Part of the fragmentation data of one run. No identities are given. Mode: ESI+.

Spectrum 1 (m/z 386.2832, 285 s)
m/z,相対強度
85.030,57
95.087,139
109.099,75
134.094,37
145.048,39
165.165,126
211.011,42
247.937,39
250.940,66
268.989,42
319.885,51
324.066,41
326.959,47
327.214,45
331.018,47
339.179,44
343.029,44
347.348,58
356.257,39
378.110,37
384.326,45
386.288,999

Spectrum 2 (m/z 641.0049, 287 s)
m/z,相対強度
116.070,547
209.905,471
217.167,603
229.278,547
267.932,490
327.134,509
333.066,509
396.184,528
458.887,490
504.429,622
520.236,452
527.695,698
534.979,490
538.023,471
564.095,565
602.027,999
615.774,528
622.040,641
637.029,547
637.469,698
638.004,509
638.967,565

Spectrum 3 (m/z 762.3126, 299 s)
m/z,相対強度
158.097,59
288.140,40
297.116,49
297.228,44
299.137,999
300.138,55
320.199,43
326.848,40
341.070,52
451.539,43
462.668,54
473.153,43
475.169,786
475.257,64
476.168,185
477.174,70
502.368,40
523.035,41
585.262,47
672.059,41
759.286,66
760.288,63

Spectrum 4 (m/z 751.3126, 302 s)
m/z,相対強度
175.147,71
184.071,61
214.064,114
215.071,77
299.136,200
311.065,66
357.217,59
391.182,71
393.130,80
412.026,59
437.193,999
438.198,257
439.193,86
446.182,100
521.311,68
541.598,68
592.620,89
601.023,86
623.770,61
627.086,73
692.003,82
705.776,84

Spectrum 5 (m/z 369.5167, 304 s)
m/z,相対強度
85.030,424
117.014,454
117.995,485
122.027,500
143.945,470
150.072,470
194.924,409
247.932,818
247.951,591
254.926,697
289.878,409
298.970,439
309.177,439
323.927,999
324.963,500
338.000,424
348.652,500
348.675,439
353.023,803
355.086,454
359.017,893
367.719,560

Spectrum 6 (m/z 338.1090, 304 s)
m/z,相対強度
157.025,411
161.137,725
162.005,431
216.816,372
219.131,372
224.095,509
228.967,470
239.104,333
247.117,548
248.952,411
265.131,882
299.175,411
302.120,666
305.977,490
308.259,372
311.914,313
317.113,568
331.213,627
331.360,333
338.111,999

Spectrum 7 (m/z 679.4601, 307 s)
m/z,相対強度
184.071,27
261.099,14
302.036,14
330.813,14
347.242,24
386.136,18
390.926,14
406.109,16
421.046,16
467.930,18
485.008,18
536.209,20
586.114,23
598.965,16
601.888,14
616.310,15
656.477,14
658.361,17
676.538,18
677.001,17
677.360,18
679.461,999

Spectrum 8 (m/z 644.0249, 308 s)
m/z,相対強度
149.132,421
196.046,491
254.103,421
259.132,403
342.284,421
359.171,386
374.866,403
434.482,491
467.310,403
478.144,421
507.017,421
541.015,403
546.010,666
565.314,473
568.283,508
569.018,508
574.896,491
576.911,403
602.020,999
620.856,578
640.989,473
641.211,736

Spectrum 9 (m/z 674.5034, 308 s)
m/z,相対強度
117.094,158
130.068,203
184.071,999
208.842,186
287.149,141
287.951,164
314.879,141
329.108,158
344.077,152
364.002,203
491.001,158
536.500,237
538.964,141
550.119,265
613.053,169
622.032,158
628.539,152
630.498,147
633.935,164
649.885,164
657.482,361
674.500,175

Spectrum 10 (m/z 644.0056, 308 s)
m/z,相対強度
177.112,79
212.890,71
234.042,79
236.974,90
242.932,68
269.133,112
294.967,68
309.079,79
417.874,77
435.983,71
440.486,79
472.402,82
474.885,101
508.689,68
574.970,82
586.983,68
598.914,77
602.024,90
605.028,68
641.015,77
641.501,110
644.012,999

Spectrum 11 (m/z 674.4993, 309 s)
m/z,相対強度
117.093,300
184.072,999
226.859,244
244.961,284
263.912,268
290.978,260
318.013,325
337.021,284
367.117,227
375.080,325
433.015,244
499.339,268
518.029,244
538.506,227
539.072,292
561.603,276
583.458,341
595.160,317
631.015,268
651.998,227
655.392,333
674.501,309

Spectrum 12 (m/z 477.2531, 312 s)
m/z,相対強度
174.996,71
176.995,125
237.998,71
239.910,82
265.948,90
287.133,125
303.135,84
303.960,79
308.987,76
395.229,144
398.211,82
413.234,161
416.100,76
417.309,93
431.240,193
436.801,76
442.991,90
449.255,999
450.256,642
451.252,73
459.240,90
467.270,199

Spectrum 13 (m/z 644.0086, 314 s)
m/z,相対強度
130.156,81
130.997,87
169.048,102
206.990,81
272.116,81
275.979,81
292.903,99
373.936,90
379.021,93
421.156,118
473.013,81
499.039,102
505.219,127
522.272,96
574.925,81
576.172,102
588.389,96
589.556,105
602.015,168
602.056,87
641.008,99
644.011,999

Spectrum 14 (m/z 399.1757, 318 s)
m/z,相対強度
99.991,116
115.958,221
126.956,120
133.969,172
150.023,95
191.126,98
213.957,92
299.136,104
342.872,101
344.385,101
346.991,132
356.988,162
367.214,101
369.017,101
375.012,95
376.322,150
377.004,536
378.000,224
379.726,110
383.327,129
387.007,147
399.178,999

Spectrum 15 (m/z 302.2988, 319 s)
m/z,相対強度
90.892,90
106.086,69
157.022,72
177.111,117
196.062,72
198.941,79
208.162,55
211.149,96
231.014,83
256.840,76
282.287,114
283.156,100
284.295,59
300.280,127
302.301,999

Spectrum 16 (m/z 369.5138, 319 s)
m/z,相対強度
85.029,999
145.010,534
165.076,397
229.922,684
243.943,397
247.927,671
268.257,397
280.727,465
289.946,397
297.228,438
302.891,465
307.992,397
311.216,506
311.288,397
313.929,452
339.128,479
340.177,410
347.413,534
349.005,739
352.871,547
356.207,602
357.980,438

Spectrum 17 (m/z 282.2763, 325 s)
m/z,相対強度
121.102,65
129.007,62
133.062,92
135.119,89
145.006,81
153.124,46
154.944,43
223.068,48
237.012,65
247.950,48
252.259,105
271.993,48
282.274,999

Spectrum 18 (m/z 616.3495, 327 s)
m/z,相対強度
212.913,546
243.937,711
245.934,999
246.913,400
247.929,576
248.913,411
267.940,707
269.936,561
274.927,565
287.943,595
289.942,569
290.928,561
309.950,445
329.960,625
331.950,688
351.960,509
413.974,509
415.971,479
455.989,494
477.986,696
540.009,905
558.018,643

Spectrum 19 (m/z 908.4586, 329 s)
m/z,相対強度
122.052,80
152.067,70
220.034,319
276.059,182
332.836,56
379.906,51
438.294,84
500.311,59
516.307,999
517.320,233
518.291,88
518.323,151
546.318,72
564.346,54
575.074,56
582.335,75
589.033,51
778.979,54
817.547,54
888.990,52
890.464,57
908.461,578

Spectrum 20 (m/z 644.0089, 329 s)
m/z,相対強度
182.962,56
253.057,79
269.994,58
284.999,65
291.292,60
309.883,63
402.777,70
416.225,56
452.156,81
453.220,58
459.734,58
474.953,79
502.095,84
525.030,58
564.743,56
568.442,56
568.933,60
575.755,58
577.935,67
588.046,112
640.995,93
644.012,999

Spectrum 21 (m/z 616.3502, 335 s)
m/z,相対強度
212.911,318
232.922,309
243.938,478
245.936,914
246.919,322
254.927,267
265.942,272
269.937,298
274.938,326
287.945,438
289.942,342
290.926,276
309.947,311
311.948,359
331.954,554
393.966,642
415.972,291
455.980,366
475.994,484
477.983,423
540.004,999
558.011,287

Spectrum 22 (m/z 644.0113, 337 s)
m/z,相対強度
127.018,76
155.009,82
213.967,241
275.781,116
280.081,76
286.067,100
286.239,82
308.293,88
329.166,82
362.124,76
415.681,128
434.827,97
457.247,85
516.039,100
536.049,100
537.935,88
539.302,79
540.285,201
557.254,143
557.300,189
641.006,82
644.020,999

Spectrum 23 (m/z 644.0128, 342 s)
m/z,相対強度
172.942,81
192.023,76
213.965,150
252.925,85
317.072,106
536.818,104
539.256,106
540.251,92
556.948,85
557.284,191
558.277,78
559.277,113
564.783,81
580.302,97
598.309,168
599.318,101
602.016,115
603.314,83
621.320,104
641.955,83
642.372,92
644.011,999

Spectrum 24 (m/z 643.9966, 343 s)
m/z,相対強度
154.933,329
188.087,308
190.956,478
213.967,531
304.118,308
317.059,425
339.290,776
407.008,489
412.170,351
437.095,340
494.750,319
539.271,999
557.234,319
557.279,893
558.284,404
566.450,351
593.298,840
598.311,329
602.036,319
603.062,308
616.322,765
622.077,308

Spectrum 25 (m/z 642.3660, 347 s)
m/z,相対強度
104.109,185
172.942,355
190.952,319
192.135,170
195.955,216
203.999,165
213.968,211
215.029,170
294.070,165
339.287,216
373.235,165
379.843,155
483.706,170
539.238,283
539.281,371
540.182,144
557.283,999
582.033,175
589.330,149
599.335,155
617.311,149
624.338,232

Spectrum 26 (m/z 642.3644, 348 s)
m/z,相対強度
109.028,272
129.105,312
174.132,312
188.087,264
213.969,304
281.047,272
289.973,320
339.284,424
481.351,352
497.028,256
521.261,280
534.312,304
539.280,551
540.289,336
557.281,999
558.298,304
606.346,344
611.944,336
616.310,448
624.365,336
630.507,256
642.360,488

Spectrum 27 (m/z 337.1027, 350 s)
m/z,相対強度
109.061,48
132.972,46
184.073,52
210.054,32
240.043,46
242.088,34
244.152,38
249.175,46
275.875,32
283.199,69
283.955,32
285.092,42
290.906,44
320.784,34
329.159,32
335.221,111
337.102,999

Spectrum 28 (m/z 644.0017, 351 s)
m/z,相対強度
127.042,130
139.074,144
172.939,203
195.963,429
207.000,261
208.971,110
275.286,137
290.953,113
317.065,124
433.216,110
539.275,498
540.286,141
548.306,117
557.285,391
558.317,130
579.272,120
590.546,124
598.326,120
606.334,144
616.312,155
641.028,113
644.011,999

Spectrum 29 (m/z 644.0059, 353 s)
m/z,相対強度
127.041,111
173.017,75
190.952,70
246.980,75
280.137,63
281.042,127
313.286,54
317.064,293
373.043,59
502.214,55
520.206,57
557.284,191
568.267,54
580.286,64
587.131,89
598.315,55
616.318,97
620.109,55
621.318,64
630.334,57
642.364,57
644.010,999

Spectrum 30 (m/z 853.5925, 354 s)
m/z,相対強度
126.048,83
186.073,88
204.088,739
205.090,129
321.802,72
350.146,131
366.122,99
424.373,67
430.215,69
467.206,76
512.206,92
522.380,72
615.289,72
624.291,74
629.471,72
646.620,122
647.616,72
770.942,69
835.896,78
850.501,76
851.476,67
853.589,999

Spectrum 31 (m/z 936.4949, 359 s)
m/z,相対強度
122.058,339
140.069,158
164.091,111
220.035,305
221.038,114
250.041,131
280.154,111
299.136,241
332.004,111
339.315,121
350.151,111
454.293,107
544.336,999
545.333,221
546.362,194
556.352,121
574.355,332
575.350,158
592.370,178
741.390,117
905.561,124
936.497,459

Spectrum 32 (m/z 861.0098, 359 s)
m/z,相対強度
126.053,121
138.052,160
186.078,190
204.083,999
242.284,289
245.945,77
300.291,83
350.114,83
366.110,118
401.163,74
448.039,83
452.682,80
493.128,83
622.025,220
664.636,91
666.627,80
682.629,179
683.640,116
696.050,80
718.603,88
839.050,80
858.938,99

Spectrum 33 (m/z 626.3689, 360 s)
m/z,相対強度
204.971,31
227.927,42
245.933,60
247.933,52
248.919,29
287.951,37
289.946,45
331.952,33
332.956,32
394.975,37
416.970,36
475.991,30
476.987,37
477.985,29
478.988,34
541.008,115
572.340,43
590.348,31
622.028,69
622.950,39
623.033,999
624.033,347

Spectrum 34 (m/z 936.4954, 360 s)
m/z,相対強度
122.060,174
123.061,66
134.059,66
140.076,79
152.072,93
220.034,247
276.059,210
294.310,71
336.735,66
446.402,66
468.139,57
528.337,113
544.344,999
545.334,197
546.356,194
547.371,128
574.349,108
575.350,104
576.362,91
726.754,77
792.451,77
936.490,703

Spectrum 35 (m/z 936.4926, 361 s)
m/z,相対強度
122.060,204
194.993,105
204.089,93
220.033,276
250.043,117
276.061,351
353.161,93
362.103,102
419.073,135
544.343,999
545.344,633
546.355,735
547.357,189
574.360,153
576.364,138
624.271,102
628.884,129
774.466,96
861.331,174
874.952,99
918.481,171
936.506,747

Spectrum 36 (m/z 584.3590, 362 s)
m/z,相対強度
130.050,72
136.075,823
137.070,83
144.954,80
154.082,273
172.097,387
186.083,68
208.037,83
217.124,78
234.053,182
290.072,76
337.151,63
339.281,296
438.297,102
454.134,70
530.324,999
531.333,222
549.349,135
557.998,95
564.332,68
582.331,95
584.359,193

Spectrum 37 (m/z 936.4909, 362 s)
m/z,相対強度
104.108,137
122.059,104
152.062,120
220.037,194
276.061,150
315.099,110
370.940,100
371.071,100
498.959,100
528.352,104
544.334,999
545.337,217
545.379,134
546.349,217
547.357,120
560.017,104
574.346,230
611.368,104
685.306,134
841.442,160
919.470,127
936.487,451

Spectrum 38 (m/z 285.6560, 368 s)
m/z,相対強度
86.099,736
104.109,438
112.987,561
118.919,420
125.141,859
131.003,473
136.928,508
164.961,333
165.077,420
167.020,999
175.012,403
180.959,648
184.071,946
209.009,333
211.935,368
219.080,438
228.976,561
246.989,438
247.238,403
249.946,403
252.936,596
255.830,368

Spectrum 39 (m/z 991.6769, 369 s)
m/z,相対強度
104.108,193
120.082,52
184.074,678
185.075,44
250.168,48
369.340,35
417.151,39
432.532,37
433.446,43
478.323,67
496.337,999
497.339,272
518.319,92
532.438,64
571.770,45
669.404,51
677.776,60
727.131,35
769.641,41
930.930,40
970.707,35
991.685,503

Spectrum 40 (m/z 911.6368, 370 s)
m/z,相対強度
104.107,184
166.071,65
184.073,76
194.935,61
205.064,51
254.027,78
268.254,61
314.138,82
349.338,51
355.099,72
401.774,57
433.224,80
485.295,70
496.341,133
505.268,57
518.333,137
541.327,53
600.342,59
624.971,53
651.226,63
896.023,68
911.638,999

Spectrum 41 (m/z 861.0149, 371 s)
m/z,相対強度
104.108,188
123.119,110
126.055,145
138.052,268
154.950,116
184.072,136
204.085,999
264.255,145
282.279,246
366.137,365
466.144,110
512.200,171
518.302,136
518.332,168
602.607,116
622.024,194
657.653,171
664.624,210
681.090,120
682.633,433
857.092,162
859.469,126

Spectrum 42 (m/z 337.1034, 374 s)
m/z,相対強度
90.066,46
128.035,38
153.049,34
173.129,40
179.061,58
209.189,64
210.091,46
266.115,74
272.984,46
273.885,42
290.973,38
317.215,56
319.072,32
320.999,62
335.218,119
337.103,999

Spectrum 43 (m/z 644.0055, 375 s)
m/z,相対強度
86.065,167
97.062,172
104.106,177
122.056,152
140.070,233
152.068,294
170.082,203
188.088,639
220.033,279
228.016,187
285.173,187
286.039,167
294.074,187
341.301,923
342.303,537
435.203,162
560.336,517
602.006,177
608.350,198
609.356,284
626.362,233
644.012,999

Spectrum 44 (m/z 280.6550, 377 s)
m/z,相対強度
93.067,196
104.117,265
118.920,363
154.944,238
161.964,203
163.150,238
167.038,210
172.956,293
176.945,203
178.036,217
180.960,531
181.020,238
181.151,314
184.075,999
190.930,245
205.183,175
224.101,182
240.095,238
240.121,196
240.256,203
247.235,175
265.250,300

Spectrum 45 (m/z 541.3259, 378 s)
m/z,相対強度
86.098,73
104.106,483
146.981,111
190.969,89
196.979,97
242.282,65
253.113,70
260.062,73
265.262,100
339.286,178
369.342,119
370.356,78
389.252,235
397.413,73
404.308,70
460.392,76
485.260,999
486.257,76
486.286,92
495.242,70
508.464,162
541.330,181

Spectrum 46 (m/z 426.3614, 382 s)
m/z,相対強度
85.030,328
86.035,95
153.123,27
165.071,31
171.139,29
177.014,37
232.876,27
265.253,32
303.183,44
327.950,28
339.221,46
340.225,45
357.234,113
361.221,29
367.287,32
368.275,38
375.235,56
380.185,45
393.328,34
424.287,35
424.347,90
426.358,999

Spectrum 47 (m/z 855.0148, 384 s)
m/z,相対強度
127.058,66
138.057,195
144.065,163
168.065,163
186.077,199
204.086,999
224.938,62
228.972,77
264.266,298
282.274,92
350.145,137
366.138,206
407.130,71
492.098,73
512.185,94
646.601,176
652.620,66
653.616,73
664.626,116
668.108,69
670.632,120
808.662,99

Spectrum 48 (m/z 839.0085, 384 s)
m/z,相対強度
104.111,85
126.055,129
163.061,163
168.059,135
177.162,107
186.072,236
204.085,999
205.089,94
264.264,239
282.281,138
289.092,107
296.332,88
366.134,154
367.135,192
397.936,85
403.286,101
501.328,91
546.123,85
620.599,107
621.604,157
684.661,107
837.455,195

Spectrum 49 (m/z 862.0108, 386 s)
m/z,相対強度
126.055,153
138.050,167
144.062,190
168.063,111
186.075,266
204.083,999
205.083,128
242.031,96
264.266,133
282.278,172
331.126,130
352.306,96
366.136,409
512.197,96
513.196,180
528.202,123
664.627,234
682.640,214
684.645,177
715.281,143
858.005,96
859.980,128

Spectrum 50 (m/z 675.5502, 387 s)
m/z,相対強度
125.002,48
138.057,41
164.994,36
168.070,39
184.071,999
185.079,42
186.075,94
187.011,35
204.080,76
284.290,37
326.306,44
449.217,32
465.246,31
535.472,35
537.498,54
538.495,103
538.519,103
539.524,34
614.358,32
615.155,32
621.958,32
675.543,321

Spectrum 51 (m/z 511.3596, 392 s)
m/z,相対強度
95.087,40
100.078,86
104.109,482
109.101,47
125.002,72
133.967,45
135.116,42
142.025,239
166.062,93
184.072,999
185.080,46
327.292,54
337.275,125
369.353,170
370.338,51
370.360,52
396.316,46
469.274,67
481.788,42
492.341,66
493.354,41
511.364,236

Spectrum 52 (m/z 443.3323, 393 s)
m/z,相対強度
85.031,44
97.013,35
123.047,74
127.110,37
140.069,41
198.969,48
205.922,37
214.964,46
278.157,43
288.039,33
318.287,44
359.197,37
366.748,59
387.270,61
395.478,37
398.322,35
413.744,59
421.474,72
432.769,41
440.408,39
441.451,63
443.330,999

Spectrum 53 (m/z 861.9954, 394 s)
m/z,相対強度
126.054,207
127.058,136
138.053,94
144.066,207
168.061,122
186.079,260
204.084,999
205.084,82
264.267,159
300.289,115
350.150,105
366.137,306
367.139,136
569.216,92
570.232,100
664.622,144
682.647,255
683.645,103
858.467,115
858.961,109
859.467,107
859.982,212

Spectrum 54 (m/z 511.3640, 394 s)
m/z,相対強度
83.074,39
86.101,59
104.106,262
125.001,149
135.113,47
141.893,44
142.027,429
147.118,92
149.131,50
161.134,39
183.023,45
184.074,999
258.116,105
292.303,39
337.270,131
357.140,38
369.345,131
370.344,51
371.361,36
492.346,62
508.351,45
511.362,285

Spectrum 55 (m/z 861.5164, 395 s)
m/z,相対強度
126.054,187
137.935,63
138.055,65
144.064,210
186.070,200
204.083,999
205.086,72
264.274,86
279.036,87
282.285,61
299.988,66
366.138,245
367.137,79
510.385,68
517.303,66
569.207,91
602.869,73
666.629,84
682.638,178
683.639,103
684.640,61
859.979,135

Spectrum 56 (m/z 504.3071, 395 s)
m/z,相対強度
104.107,268
125.000,136
135.002,115
156.057,104
184.071,317
187.997,122
192.956,108
194.997,157
255.094,101
341.308,111
356.171,122
381.301,136
411.718,115
445.228,157
445.268,721
446.271,219
460.198,118
461.262,669
462.279,136
482.536,108
502.330,198
504.311,999

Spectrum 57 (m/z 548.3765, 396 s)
m/z,相対強度
84.096,88
100.076,158
104.110,319
105.110,65
124.997,88
135.094,78
137.134,60
151.109,60
184.037,75
184.072,999
185.074,106
258.100,70
306.839,86
356.241,65
424.690,65
455.129,86
478.149,78
517.535,73
526.262,88
530.362,86
545.357,153
546.360,93

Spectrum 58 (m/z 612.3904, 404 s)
m/z,相対強度
136.052,56
136.074,319
154.085,90
172.094,133
190.106,104
234.050,171
290.074,169
291.076,48
363.039,56
425.034,55
466.327,144
546.356,54
558.256,54
558.357,999
559.359,247
560.368,138
576.373,63
577.341,52
577.371,56
595.069,52
599.968,51
612.392,117

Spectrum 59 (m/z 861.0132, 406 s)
m/z,相対強度
126.055,160
138.054,71
144.062,163
168.063,114
186.074,241
204.084,999
205.088,76
264.268,247
300.287,78
366.142,265
446.127,74
512.200,132
664.640,89
665.637,89
682.641,243
683.654,89
684.647,156
685.658,69
723.649,69
844.679,67
857.928,65
859.472,100

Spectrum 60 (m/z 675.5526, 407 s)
m/z,相対強度
124.998,40
145.053,35
157.092,27
184.072,999
185.074,50
186.077,62
204.086,137
205.087,30
261.038,26
294.265,26
299.269,26
308.848,38
314.334,28
405.128,27
418.187,27
483.293,26
517.331,39
535.470,27
536.500,32
537.498,82
538.519,297
585.018,30

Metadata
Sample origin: Homo sapiens
MS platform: impact
Run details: time: day 0; clinical group: healthy; method: C18 reverse phase, ESI positive, Maxis Impact HD; material: feces; extract: ethanol-water (9:1)
Study: Malawi Legume Study
